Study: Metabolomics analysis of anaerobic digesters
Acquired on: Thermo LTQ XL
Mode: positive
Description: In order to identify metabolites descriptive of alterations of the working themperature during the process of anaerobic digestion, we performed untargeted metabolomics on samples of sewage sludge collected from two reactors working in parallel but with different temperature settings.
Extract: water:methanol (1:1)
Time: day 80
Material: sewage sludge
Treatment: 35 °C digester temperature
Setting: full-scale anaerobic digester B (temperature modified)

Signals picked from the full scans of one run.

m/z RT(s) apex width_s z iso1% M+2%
177.142 560 8.4e3 6 - - -
165.109 561 5.7e4 11 - - -
59.062 561 1.2e4 14 - - -
324.060 561 1.2e4 10 - - -
60.044 562 3.9e5 4 - - -
81.988 562 3.9e4 25 - - -
138.938 562 3.6e4 42 - - -
182.081 562 3.0e4 12 - - -
64.015 563 4.3e5 9 - - -
348.053 563 1.8e4 12 - - -
204.016 563 1.6e4 15 - - -
151.096 563 9.1e3 19 - - -
213.934 563 8.7e3 17 - - -
140.001 564 1.7e5 40 - - -
170.128 564 9.9e4 30 - - -
104.992 564 2.9e4 16 - - -
179.048 564 2.6e4 22 - - -
629.390 564 1.1e4 11 - - -
286.105 565 2.2e4 6 - - -
363.162 565 1.6e4 11 - - -
675.884 565 1.5e4 17 2 69 -
665.419 565 1.3e4 9 2 60 -
59.073 565 1.3e4 10 - - -
217.004 565 1.2e4 15 - - -
200.027 565 1.2e4 21 - - -
158.984 565 1.0e4 21 - - -
284.085 565 1.0e4 29 - - -
112.895 566 3.1e4 16 - - -
379.137 566 2.1e4 18 - - -
60.044 567 3.7e5 6 - - -
362.025 567 1.3e4 4 - - -
286.099 567 9.3e3 5 - - -
81.044 567 8.2e3 30 - - -
181.028 568 1.7e5 36 - - -
297.991 568 2.3e4 55 - - -
96.921 568 1.4e4 37 - - -
639.856 568 1.1e4 9 - - -
114.893 568 1.0e4 9 - - -
123.091 569 2.2e5 20 - - -
196.952 569 1.4e5 56 - - -
74.096 569 1.2e5 47 - - -
384.082 569 2.4e4 36 - - -
354.941 569 1.6e4 30 - - -
686.349 569 1.3e4 14 - - -
164.103 569 1.3e4 7 - - -
321.131 569 9.1e3 5 - - -
64.015 570 4.6e5 9 - - -
136.940 570 3.9e5 50 - - -
219.017 570 1.1e5 49 - - -
218.033 570 4.9e4 50 - - -
150.058 570 2.7e4 13 - - -
286.106 570 2.4e4 7 - - -
316.985 570 2.0e4 51 - - -
330.042 570 1.9e4 17 - - -
697.897 570 1.2e4 21 - - -
237.978 570 1.0e4 29 - - -
202.969 570 8.9e3 11 - - -
114.091 570 8.8e3 22 - - -
150.094 570 8.6e3 8 - - -
175.003 570 8.2e3 7 - - -
286.120 571 3.2e4 13 - - -
189.123 571 1.5e4 9 - - -
114.892 571 1.1e4 33 - - -
661.868 571 8.6e3 16 - - -
423.162 571 1.9e4 14 - - -
237.090 571 1.2e4 23 - - -
112.896 572 1.9e4 28 - - -
158.986 572 1.2e4 22 - - -
208.044 572 9.9e3 27 - - -
165.109 573 9.2e4 12 - - -
325.073 573 4.7e4 15 - - -
268.096 573 3.3e4 8 - - -
304.063 573 1.6e4 14 - - -
687.433 573 1.1e4 19 - - -
334.074 573 1.1e4 21 - - -
86.096 573 1.0e4 5 - - -
199.180 573 9.1e3 11 - - -
83.060 573 8.6e3 7 - - -
407.188 573 8.2e3 10 - - -
120.966 574 1.6e5 53 - - -
158.996 574 9.3e4 64 - - -
178.125 574 3.5e4 46 - - -
287.036 574 3.5e4 17 - - -
204.141 574 2.2e4 21 - - -
104.107 574 1.5e4 14 - - -
98.975 574 1.2e4 25 - - -
290.170 574 9.1e3 21 - - -
288.192 574 9.0e3 5 - - -
240.999 575 2.4e4 38 - - -
222.005 575 2.2e4 28 - - -
430.302 575 1.7e4 15 - - -
183.047 575 9.9e3 40 - - -
286.098 575 9.7e3 4 - - -
324.060 575 8.3e3 5 - - -
180.978 576 4.7e4 66 - - -
326.067 576 3.8e4 22 - - -
479.278 576 1.5e4 12 - - -
234.917 576 1.1e4 26 - - -
346.052 576 1.0e4 27 - - -
324.992 576 8.3e3 15 - - -
